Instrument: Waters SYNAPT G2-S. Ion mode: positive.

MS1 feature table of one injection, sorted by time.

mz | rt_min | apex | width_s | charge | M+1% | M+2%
340.1577 | 4.47 | 1.0e3 | 30 | - | - | -
274.2012 | 4.47 | 8.0e2 | 21 | - | - | -
120.0193 | 4.53 | 6.5e3 | 26 | - | - | -
690.2817 | 4.53 | 3.7e3 | 26 | 1 | 40 | -
540.2738 | 4.53 | 2.6e3 | 33 | - | - | -
779.1476 | 4.53 | 2.6e3 | 106 | 1 | 73 | -
311.0302 | 4.53 | 1.9e3 | 16 | - | - | -
137.3197 | 4.53 | 1.8e3 | 16 | - | - | -
235.0136 | 4.60 | 5.4e3 | 26 | - | - | -
616.3436 | 4.60 | 1.6e3 | 25 | - | - | -
137.2717 | 4.60 | 1.5e3 | 16 | - | - | -
302.1413 | 4.60 | 1.0e3 | 38 | - | - | -
159.0278 | 4.68 | 5.2e3 | 29 | - | - | -
556.2802 | 4.68 | 1.8e3 | 17 | - | - | -
212.9579 | 4.68 | 1.5e3 | 21 | - | - | -
174.9930 | 4.68 | 1.4e3 | 16 | - | - | -
137.1381 | 4.68 | 1.1e3 | 16 | - | - | -
122.0241 | 4.68 | 1.1e3 | 17 | - | - | -
547.2891 | 4.68 | 9.5e2 | 16 | - | - | -
636.2509 | 4.68 | 6.8e2 | 26 | - | - | -
116.1071 | 4.74 | 4.2e3 | 21 | - | - | -
381.2501 | 4.74 | 3.4e3 | 29 | - | - | -
634.2537 | 4.74 | 2.7e3 | 25 | - | - | -
598.3324 | 4.74 | 1.6e3 | 47 | - | - | -
618.2742 | 4.74 | 1.6e3 | 21 | - | - | -
550.2904 | 4.74 | 1.3e3 | 17 | - | - | -
217.1046 | 4.74 | 1.3e3 | 17 | - | - | -
293.0735 | 4.74 | 1.1e3 | 17 | - | - | -
291.0482 | 4.82 | 3.5e3 | 21 | - | - | -
175.0016 | 4.82 | 2.1e3 | 21 | - | - | -
612.3057 | 4.82 | 1.9e3 | 43 | - | - | -
643.2825 | 4.82 | 1.7e3 | 17 | - | - | -
541.2480 | 4.82 | 1.6e3 | 25 | - | - | -
176.1282 | 4.88 | 6.0e3 | 17 | - | - | -
284.3307 | 4.88 | 4.9e3 | 254 | 1 | 22 | -
639.2878 | 4.88 | 4.2e3 | 21 | - | - | -
659.2555 | 4.88 | 4.1e3 | 17 | - | - | -
550.6259 | 4.88 | 3.2e3 | 258 | 1 | 49 | -
240.2684 | 4.88 | 2.7e3 | 258 | - | - | -
574.3101 | 4.88 | 1.8e3 | 26 | - | - | -
306.3050 | 4.88 | 1.3e3 | 63 | - | - | -
177.1274 | 4.88 | 1.1e3 | 68 | - | - | -
570.2454 | 4.88 | 1.0e3 | 21 | - | - | -
721.5035 | 4.97 | 5.4e3 | 97 | - | - | -
761.2180 | 4.97 | 4.5e3 | 97 | 1 | 45 | -
751.2282 | 4.97 | 3.1e3 | 83 | 1 | 43 | -
343.2952 | 4.97 | 2.9e3 | 68 | - | - | -
326.3775 | 4.97 | 2.0e3 | 254 | - | - | -
334.3371 | 4.97 | 2.0e3 | 313 | - | - | -
228.1019 | 4.97 | 1.5e3 | 17 | - | - | -
348.3251 | 4.97 | 1.3e3 | 168 | - | - | -
427.3883 | 4.97 | 1.3e3 | 68 | - | - | -
708.1271 | 4.97 | 1.0e3 | 34 | - | - | -
574.3495 | 5.03 | 9.1e3 | 33 | - | - | -
173.0711 | 5.03 | 8.5e3 | 17 | 1 | 19 | -
332.2429 | 5.03 | 8.2e3 | 21 | 1 | 18 | -
268.2631 | 5.03 | 5.7e3 | 85 | 1 | 21 | -
760.5800 | 5.03 | 3.0e3 | 38 | - | - | -
371.3257 | 5.03 | 2.1e3 | 71 | - | - | -
540.3645 | 5.03 | 2.1e3 | 25 | - | - | -
602.3417 | 5.03 | 1.3e3 | 42 | - | - | -
368.4239 | 5.03 | 1.1e3 | 93 | - | - | -
203.1791 | 5.03 | 7.8e2 | 25 | - | - | -
152.0571 | 5.09 | 9.4e3 | 26 | - | - | -
391.2831 | 5.09 | 8.9e3 | 21 | - | - | -
563.2632 | 5.09 | 8.5e3 | 33 | 1 | 56 | -
608.2358 | 5.09 | 8.3e3 | 26 | 1 | 36 | -
758.5662 | 5.09 | 6.4e3 | 38 | 1 | 58 | -
640.4003 | 5.09 | 5.0e3 | 21 | - | - | -
592.2623 | 5.09 | 4.8e3 | 25 | - | - | -
596.2977 | 5.09 | 4.7e3 | 54 | 1 | 39 | -
432.2782 | 5.09 | 4.2e3 | 25 | - | - | -
782.5654 | 5.09 | 4.2e3 | 38 | - | - | -
311.2358 | 5.09 | 4.0e3 | 26 | - | - | -
465.2398 | 5.09 | 3.4e3 | 21 | - | - | -
336.0697 | 5.09 | 2.8e3 | 26 | - | - | -
149.0456 | 5.09 | 2.4e3 | 16 | - | - | -
135.0302 | 5.09 | 2.2e3 | 16 | - | - | -
784.5737 | 5.09 | 1.6e3 | 29 | - | - | -
398.2668 | 5.09 | 1.6e3 | 16 | - | - | -
810.5969 | 5.09 | 1.3e3 | 21 | - | - | -
578.3408 | 5.09 | 1.2e3 | 25 | - | - | -
430.0877 | 5.09 | 1.1e3 | 139 | - | - | -
399.3572 | 5.09 | 1.0e3 | 33 | - | - | -
579.2111 | 5.09 | 9.7e2 | 29 | - | - | -
212.2012 | 5.09 | 9.6e2 | 25 | - | - | -
136.0618 | 5.17 | 8.1e3 | 29 | - | - | -
268.1036 | 5.17 | 5.5e3 | 21 | - | - | -
106.0499 | 5.17 | 4.7e3 | 30 | - | - | -
310.2010 | 5.17 | 3.6e3 | 25 | - | - | -
315.1337 | 5.17 | 3.5e3 | 26 | - | - | -
243.0876 | 5.17 | 3.2e3 | 17 | - | - | -
296.2941 | 5.17 | 2.9e3 | 71 | - | - | -
302.1956 | 5.17 | 2.8e3 | 38 | - | - | -
512.3330 | 5.17 | 2.5e3 | 29 | - | - | -
203.1031 | 5.17 | 2.2e3 | 21 | - | - | -
173.1324 | 5.17 | 2.1e3 | 50 | - | - | -
113.0347 | 5.17 | 2.1e3 | 26 | - | - | -
483.2504 | 5.17 | 1.8e3 | 33 | - | - | -
226.1437 | 5.17 | 1.6e3 | 52 | - | - | -
406.2944 | 5.17 | 1.6e3 | 38 | - | - | -
252.1699 | 5.17 | 1.6e3 | 38 | - | - | -
540.2834 | 5.17 | 1.4e3 | 35 | - | - | -
201.1121 | 5.17 | 1.3e3 | 21 | - | - | -
105.0698 | 5.17 | 1.2e3 | 76 | - | - | -
225.1231 | 5.17 | 1.1e3 | 21 | - | - | -
243.1355 | 5.17 | 9.8e2 | 16 | - | - | -
328.2085 | 5.17 | 9.8e2 | 26 | - | - | -
204.1135 | 5.17 | 8.7e2 | 67 | - | - | -
528.2700 | 5.23 | 9.5e3 | 22 | 1 | 32 | -
335.2363 | 5.23 | 9.5e3 | 17 | - | - | -
834.2372 | 5.23 | 9.1e3 | 88 | 1 | 49 | 28
226.1798 | 5.23 | 8.9e3 | 34 | - | - | -
508.3011 | 5.23 | 8.7e3 | 21 | 1 | 31 | 20
209.1535 | 5.23 | 7.7e3 | 25 | - | - | -
389.2673 | 5.23 | 6.9e3 | 14 | - | - | -
194.0672 | 5.23 | 6.2e3 | 25 | - | - | -
687.3118 | 5.23 | 5.3e3 | 30 | 1 | 37 | -
165.0653 | 5.23 | 5.1e3 | 29 | - | - | -
631.3452 | 5.23 | 4.8e3 | 25 | 1 | 36 | -
120.0809 | 5.23 | 4.4e3 | 17 | - | - | -
552.2979 | 5.23 | 4.1e3 | 30 | - | - | -
414.2993 | 5.23 | 3.7e3 | 22 | - | - | -
314.1489 | 5.23 | 3.6e3 | 26 | - | - | -
317.2210 | 5.23 | 3.5e3 | 21 | - | - | -
457.0876 | 5.23 | 3.4e3 | 21 | - | - | -
786.5991 | 5.23 | 3.4e3 | 34 | - | - | -
169.1335 | 5.23 | 3.4e3 | 97 | - | - | -
575.3524 | 5.23 | 2.9e3 | 29 | - | - | -
227.1807 | 5.23 | 2.7e3 | 71 | - | - | -
703.3079 | 5.23 | 2.2e3 | 30 | - | - | -
100.0756 | 5.23 | 2.1e3 | 50 | - | - | -
341.2456 | 5.23 | 2.0e3 | 26 | - | - | -
413.3023 | 5.23 | 2.0e3 | 38 | - | - | -
297.2168 | 5.23 | 1.8e3 | 42 | - | - | -
189.1338 | 5.23 | 1.7e3 | 22 | - | - | -
652.4098 | 5.23 | 1.5e3 | 42 | - | - | -
369.2407 | 5.23 | 1.5e3 | 35 | - | - | -
175.1476 | 5.23 | 1.4e3 | 152 | - | - | -
271.2037 | 5.23 | 1.4e3 | 71 | - | - | -
503.1056 | 5.23 | 1.4e3 | 202 | - | - | -
129.0693 | 5.23 | 1.3e3 | 47 | - | - | -
443.2181 | 5.23 | 1.3e3 | 25 | - | - | -
701.2877 | 5.23 | 1.2e3 | 17 | - | - | -
832.5793 | 5.23 | 1.2e3 | 25 | - | - | -
135.1174 | 5.23 | 1.1e3 | 59 | - | - | -
118.0653 | 5.23 | 8.9e2 | 67 | - | - | -
207.0323 | 5.23 | 8.7e2 | 68 | - | - | -
666.3815 | 5.31 | 7.3e3 | 22 | 1 | 29 | 15
584.2364 | 5.31 | 6.6e3 | 26 | - | - | -
568.2622 | 5.31 | 3.5e3 | 22 | - | - | -
324.3254 | 5.31 | 3.4e3 | 75 | - | - | -
330.2259 | 5.31 | 3.2e3 | 33 | - | - | -
629.3068 | 5.31 | 2.8e3 | 21 | - | - | -
249.1335 | 5.31 | 2.3e3 | 80 | - | - | -
682.3739 | 5.31 | 1.9e3 | 42 | - | - | -
671.3359 | 5.31 | 1.8e3 | 33 | - | - | -
596.3323 | 5.31 | 1.6e3 | 33 | - | - | -
387.2485 | 5.31 | 1.5e3 | 38 | - | - | -
387.2875 | 5.31 | 1.5e3 | 22 | - | - | -
489.3167 | 5.31 | 8.5e2 | 80 | - | - | -
627.2904 | 5.37 | 9.0e3 | 17 | - | - | -
560.3068 | 5.37 | 8.6e3 | 17 | - | - | -
688.3425 | 5.37 | 7.3e3 | 25 | 1 | 51 | -
582.2949 | 5.37 | 6.0e3 | 21 | - | - | -
429.0869 | 5.37 | 2.4e3 | 174 | - | - | -
209.1726 | 5.37 | 1.6e3 | 113 | - | - | -
595.3212 | 5.37 | 1.2e3 | 26 | - | - | -
371.2267 | 5.37 | 1.2e3 | 83 | - | - | -
406.3773 | 5.37 | 1.1e3 | 47 | - | - | -
613.1817 | 5.37 | 9.2e2 | 54 | - | - | -
464.2760 | 5.46 | 8.5e3 | 12 | - | - | -
644.3733 | 5.46 | 8.2e3 | 21 | 1 | 10 | -
544.2652 | 5.46 | 7.4e3 | 16 | - | - | -
642.3569 | 5.46 | 6.8e3 | 30 | 1 | 40 | -
796.5223 | 5.46 | 5.5e3 | 16 | - | - | -
155.9743 | 5.46 | 4.3e3 | 12 | - | - | -
645.3746 | 5.46 | 2.9e3 | 17 | - | - | -
258.1701 | 5.46 | 2.6e3 | 35 | - | - | -
294.1937 | 5.46 | 1.8e3 | 21 | - | - | -
436.1581 | 5.46 | 1.8e3 | 30 | - | - | -
119.0859 | 5.46 | 1.5e3 | 126 | - | - | -
427.3196 | 5.46 | 1.3e3 | 50 | - | - | -
499.1507 | 5.46 | 1.1e3 | 21 | - | - | -
121.1014 | 5.46 | 1.0e3 | 71 | - | - | -
477.2464 | 5.46 | 9.6e2 | 26 | - | - | -
317.0627 | 5.52 | 9.6e3 | 17 | - | - | -
677.2444 | 5.52 | 9.5e3 | 17 | - | - | -
681.2390 | 5.52 | 8.1e3 | 17 | - | - | -
441.2389 | 5.52 | 7.4e3 | 30 | 1 | 32 | -
335.0730 | 5.52 | 6.7e3 | 17 | - | - | -
155.0106 | 5.52 | 6.4e3 | 17 | - | - | -
421.2698 | 5.52 | 5.1e3 | 21 | - | - | -
429.3190 | 5.52 | 3.1e3 | 21 | - | - | -
522.2808 | 5.52 | 3.1e3 | 12 | - | - | -
318.2265 | 5.52 | 3.0e3 | 30 | - | - | -
387.2515 | 5.52 | 2.8e3 | 59 | 1 | 39 | -
343.2623 | 5.52 | 2.1e3 | 43 | - | - | -
552.3091 | 5.52 | 2.0e3 | 38 | - | - | -
286.0901 | 5.52 | 2.0e3 | 33 | - | - | -
325.2119 | 5.52 | 1.7e3 | 50 | - | - | -
245.2268 | 5.52 | 1.5e3 | 29 | - | - | -
301.2146 | 5.52 | 1.5e3 | 71 | - | - | -
201.1636 | 5.52 | 1.3e3 | 109 | - | - | -
133.1014 | 5.52 | 1.2e3 | 83 | - | - | -
463.2217 | 5.52 | 9.9e2 | 17 | - | - | -
679.3551 | 5.52 | 9.7e2 | 16 | - | - | -
342.0181 | 5.52 | 9.2e2 | 122 | - | - | -
616.3438 | 5.58 | 9.6e3 | 24 | 1 | 35 | -
640.3439 | 5.58 | 3.1e3 | 16 | - | - | -
302.0633 | 5.58 | 3.0e3 | 25 | - | - | -
267.2094 | 5.58 | 1.0e3 | 33 | - | - | -
601.2746 | 5.66 | 4.3e3 | 17 | - | - | -
263.1389 | 5.66 | 3.4e3 | 42 | - | - | -
374.2529 | 5.66 | 3.3e3 | 21 | - | - | -
685.3862 | 5.66 | 2.9e3 | 22 | - | - | -
439.2920 | 5.66 | 1.8e3 | 26 | - | - | -
631.3434 | 5.66 | 1.5e3 | 21 | - | - | -
172.0581 | 5.66 | 1.4e3 | 21 | - | - | -
265.2523 | 5.66 | 1.3e3 | 21 | - | - | -
184.1697 | 5.66 | 1.2e3 | 80 | - | - | -
206.1175 | 5.66 | 1.1e3 | 26 | - | - | -
360.3615 | 5.72 | 9.8e3 | 258 | 1 | 30 | -
305.3026 | 5.72 | 7.6e3 | 258 | 1 | 17 | -
337.2733 | 5.72 | 7.6e3 | 22 | - | - | -
633.3544 | 5.72 | 5.0e3 | 21 | 1 | 31 | -
561.2799 | 5.72 | 4.7e3 | 17 | - | - | -
302.2183 | 5.72 | 4.3e3 | 17 | - | - | -
551.3051 | 5.72 | 4.0e3 | 29 | - | - | -
230.2478 | 5.72 | 3.7e3 | 102 | - | - | -
619.2828 | 5.72 | 3.2e3 | 21 | - | - | -
722.5069 | 5.72 | 2.6e3 | 92 | - | - | -
323.1964 | 5.72 | 2.5e3 | 85 | - | - | -
580.2972 | 5.72 | 2.5e3 | 50 | - | - | -
678.3573 | 5.72 | 1.5e3 | 17 | - | - | -
212.2372 | 5.72 | 1.3e3 | 139 | - | - | -
194.1173 | 5.72 | 1.3e3 | 55 | - | - | -
182.1906 | 5.72 | 1.1e3 | 59 | - | - | -
635.2561 | 5.80 | 4.3e3 | 29 | - | - | -
118.0863 | 5.80 | 3.5e3 | 88 | - | - | -
166.0862 | 5.80 | 2.6e3 | 21 | - | - | -
464.2815 | 5.80 | 2.3e3 | 21 | - | - | -
160.1331 | 5.80 | 1.8e3 | 29 | - | - | -
181.1700 | 5.80 | 1.5e3 | 114 | - | - | -
294.2043 | 5.80 | 1.5e3 | 29 | - | - | -
664.3710 | 5.80 | 1.1e3 | 21 | - | - | -
494.2574 | 5.80 | 1.1e3 | 26 | - | - | -
170.1655 | 5.80 | 1.0e3 | 42 | - | - | -
167.0892 | 5.80 | 9.8e2 | 17 | - | - | -
573.2988 | 5.80 | 9.2e2 | 46 | - | - | -
184.1809 | 5.80 | 9.0e2 | 38 | - | - | -
299.1993 | 5.80 | 6.8e2 | 26 | - | - | -
187.0966 | 5.87 | 7.9e3 | 26 | - | - | -
161.1070 | 5.87 | 3.7e3 | 21 | - | - | -
505.2066 | 5.87 | 3.2e3 | 21 | - | - | -
514.5322 | 5.87 | 2.6e3 | 121 | - | - | -
273.1847 | 5.87 | 1.9e3 | 21 | - | - | -
149.0599 | 5.87 | 1.8e3 | 21 | - | - | -
446.2708 | 5.87 | 1.4e3 | 33 | - | - | -
613.2320 | 5.87 | 1.3e3 | 29 | - | - | -
131.0493 | 5.87 | 1.3e3 | 17 | - | - | -
215.1794 | 5.87 | 1.3e3 | 26 | - | - | -
497.2746 | 5.87 | 9.7e2 | 42 | - | - | -
528.2826 | 5.87 | 9.2e2 | 29 | - | - | -
103.0545 | 5.87 | 8.9e2 | 17 | - | - | -
281.1035 | 5.87 | 8.4e2 | 29 | - | - | -
426.3199 | 5.95 | 6.2e3 | 21 | - | - | -
116.0706 | 5.95 | 5.3e3 | 43 | - | - | -
319.1761 | 5.95 | 4.5e3 | 21 | - | - | -
245.1533 | 5.95 | 4.4e3 | 37 | - | - | -
560.2695 | 5.95 | 3.2e3 | 26 | - | - | -
322.2118 | 5.95 | 2.8e3 | 76 | - | - | -
521.1796 | 5.95 | 2.5e3 | 16 | - | - | -
311.2566 | 5.95 | 2.4e3 | 17 | - | - | -
259.1694 | 5.95 | 2.3e3 | 63 | - | - | -
472.2196 | 5.95 | 2.1e3 | 21 | - | - | -
313.2164 | 5.95 | 2.0e3 | 29 | - | - | -
543.1621 | 5.95 | 1.7e3 | 17 | - | - | -
507.2604 | 5.95 | 1.7e3 | 21 | - | - | -
255.2098 | 5.95 | 1.7e3 | 55 | - | - | -
276.1574 | 5.95 | 1.5e3 | 29 | - | - | -
187.1472 | 5.95 | 1.5e3 | 85 | - | - | -
327.1997 | 5.95 | 1.4e3 | 80 | - | - | -
372.2358 | 5.95 | 1.3e3 | 38 | - | - | -
507.2047 | 5.95 | 1.2e3 | 17 | - | - | -
696.4322 | 5.95 | 1.1e3 | 29 | - | - | -
287.1971 | 5.95 | 1.0e3 | 21 | - | - | -
414.1508 | 5.95 | 9.5e2 | 21 | - | - | -
682.3844 | 5.95 | 9.0e2 | 16 | - | - | -
229.1549 | 6.01 | 6.6e3 | 33 | - | - | -
393.2391 | 6.01 | 3.8e3 | 29 | - | - | -
671.4031 | 6.01 | 2.8e3 | 21 | 1 | 30 | -
309.2169 | 6.01 | 2.8e3 | 76 | - | - | -
155.0823 | 6.01 | 2.7e3 | 29 | - | - | -
422.1230 | 6.01 | 2.6e3 | 17 | - | - | -
258.2787 | 6.01 | 2.6e3 | 102 | - | - | -
382.1782 | 6.01 | 1.9e3 | 29 | - | - | -
146.0269 | 6.01 | 1.8e3 | 17 | - | - | -
428.1939 | 6.01 | 1.8e3 | 16 | - | - | -
377.9647 | 6.01 | 1.7e3 | 17 | - | - | -
224.1282 | 6.01 | 1.6e3 | 121 | - | - | -
304.1751 | 6.01 | 1.5e3 | 21 | - | - | -
112.8960 | 6.01 | 1.3e3 | 29 | - | - | -
111.0918 | 6.01 | 1.1e3 | 38 | - | - | -
248.1505 | 6.01 | 7.0e2 | 24 | - | - | -
266.1387 | 6.07 | 3.7e3 | 24 | - | - | -
598.3341 | 6.07 | 2.7e3 | 16 | - | - | -
308.1848 | 6.07 | 2.1e3 | 93 | - | - | -
574.3378 | 6.07 | 2.0e3 | 21 | - | - | -
176.1284 | 6.07 | 1.9e3 | 29 | - | - | -
217.1045 | 6.07 | 1.7e3 | 46 | - | - | -
321.1304 | 6.07 | 1.3e3 | 38 | - | - | -
346.3099 | 6.07 | 1.1e3 | 181 | - | - | -
592.2288 | 6.07 | 1.0e3 | 34 | - | - | -
285.1216 | 6.07 | 1.0e3 | 17 | - | - | -
170.1293 | 6.07 | 9.5e2 | 29 | - | - | -
246.1233 | 6.15 | 7.2e3 | 21 | - | - | -
302.1954 | 6.15 | 5.8e3 | 26 | - | - | -
476.2452 | 6.15 | 2.8e3 | 16 | - | - | -
127.1230 | 6.15 | 2.7e3 | 26 | - | - | -
251.1370 | 6.15 | 1.9e3 | 29 | - | - | -
341.2464 | 6.15 | 1.6e3 | 24 | - | - | -
570.2440 | 6.15 | 1.6e3 | 21 | - | - | -
203.1790 | 6.15 | 1.3e3 | 17 | - | - | -
233.0783 | 6.15 | 1.1e3 | 21 | - | - | -
412.2084 | 6.15 | 1.0e3 | 17 | - | - | -
155.1188 | 6.15 | 8.9e2 | 26 | - | - | -
648.2944 | 6.21 | 9.1e3 | 21 | - | - | -
626.3116 | 6.21 | 6.4e3 | 17 | 1 | 35 | -
106.0498 | 6.21 | 6.2e3 | 17 | - | - | -
584.2350 | 6.21 | 5.8e3 | 17 | - | - | -
465.2384 | 6.21 | 5.1e3 | 17 | - | - | -
646.1900 | 6.21 | 5.0e3 | 17 | - | - | -
311.2369 | 6.21 | 5.0e3 | 17 | - | - | -
152.0569 | 6.21 | 4.5e3 | 12 | - | - | -
568.2622 | 6.21 | 4.0e3 | 17 | - | - | -
647.3429 | 6.21 | 3.3e3 | 29 | - | - | -
244.1543 | 6.21 | 2.7e3 | 22 | - | - | -
624.3496 | 6.21 | 1.9e3 | 26 | - | - | -
261.1284 | 6.21 | 1.4e3 | 38 | - | - | -
526.3120 | 6.29 | 7.7e3 | 22 | 1 | 30 | -
269.2263 | 6.29 | 7.3e3 | 26 | 1 | 22 | -
528.2695 | 6.29 | 4.7e3 | 22 | - | - | -
287.2369 | 6.29 | 4.3e3 | 21 | - | - | -
508.3011 | 6.29 | 3.4e3 | 17 | - | - | -
441.2384 | 6.29 | 3.0e3 | 22 | - | - | -
683.2529 | 6.29 | 2.8e3 | 22 | - | - | -
629.3077 | 6.29 | 2.7e3 | 17 | - | - | -
750.5589 | 6.29 | 2.3e3 | 17 | - | - | -
779.1486 | 6.29 | 1.1e3 | 84 | - | - | -
705.1296 | 6.29 | 9.6e2 | 21 | - | - | -
661.2682 | 6.35 | 9.3e3 | 26 | - | - | -
120.0193 | 6.35 | 9.0e3 | 16 | - | - | -
585.2802 | 6.35 | 8.3e3 | 21 | 1 | 33 | -
153.0408 | 6.35 | 4.8e3 | 12 | - | - | -
363.2872 | 6.35 | 4.8e3 | 29 | - | - | -
681.2395 | 6.35 | 4.6e3 | 29 | 1 | 40 | -
637.2718 | 6.35 | 4.2e3 | 26 | - | - | -
677.2438 | 6.35 | 3.8e3 | 29 | - | - | -
697.2122 | 6.35 | 3.5e3 | 29 | - | - | -
498.2806 | 6.35 | 3.4e3 | 17 | - | - | -
335.0733 | 6.35 | 2.6e3 | 17 | - | - | -
317.0626 | 6.35 | 2.5e3 | 17 | - | - | -
599.0899 | 6.35 | 2.1e3 | 16 | - | - | -
367.0556 | 6.35 | 2.1e3 | 24 | - | - | -
135.0664 | 6.35 | 2.1e3 | 16 | - | - | -
421.2701 | 6.35 | 2.0e3 | 21 | - | - | -
587.3805 | 6.35 | 1.5e3 | 17 | - | - | -
619.2820 | 6.35 | 1.0e3 | 21 | - | - | -
843.1938 | 6.43 | 7.9e3 | 16 | 1 | 40 | -
611.2568 | 6.43 | 6.5e3 | 16 | - | - | -
504.2700 | 6.43 | 6.4e3 | 33 | 1 | 31 | -
595.2828 | 6.43 | 5.8e3 | 38 | - | - | -
235.0136 | 6.43 | 5.7e3 | 26 | - | - | -
635.1332 | 6.43 | 5.0e3 | 16 | - | - | -
488.2961 | 6.43 | 3.3e3 | 41 | - | - | -
327.1405 | 6.43 | 3.3e3 | 16 | - | - | -
182.0671 | 6.43 | 2.4e3 | 16 | - | - | -
581.1311 | 6.43 | 2.3e3 | 16 | - | - | -
579.2901 | 6.43 | 2.2e3 | 24 | - | - | -
137.3368 | 6.43 | 2.1e3 | 16 | - | - | -
137.3056 | 6.43 | 1.8e3 | 16 | - | - | -
780.1513 | 6.43 | 1.1e3 | 59 | - | - | -
635.0598 | 6.49 | 5.9e3 | 21 | - | - | -
313.0515 | 6.49 | 4.3e3 | 41 | - | - | -
619.0854 | 6.49 | 3.9e3 | 21 | - | - | -
651.0331 | 6.49 | 3.2e3 | 29 | - | - | -
328.1745 | 6.49 | 2.7e3 | 26 | - | - | -
687.3171 | 6.49 | 2.6e3 | 21 | - | - | -
599.2665 | 6.49 | 2.1e3 | 21 | - | - | -
301.0934 | 6.49 | 1.7e3 | 24 | - | - | -
731.3437 | 6.49 | 1.4e3 | 29 | - | - | -
360.1757 | 6.49 | 9.9e2 | 41 | - | - | -
241.1544 | 6.49 | 6.7e2 | 29 | - | - | -
173.0808 | 6.55 | 8.2e3 | 16 | - | - | -
430.2939 | 6.55 | 6.6e3 | 38 | - | - | -
176.0376 | 6.55 | 3.4e3 | 17 | - | - | -
511.2124 | 6.55 | 2.8e3 | 16 | - | - | -
555.2414 | 6.55 | 2.7e3 | 26 | - | - | -
622.3638 | 6.55 | 1.7e3 | 24 | - | - | -
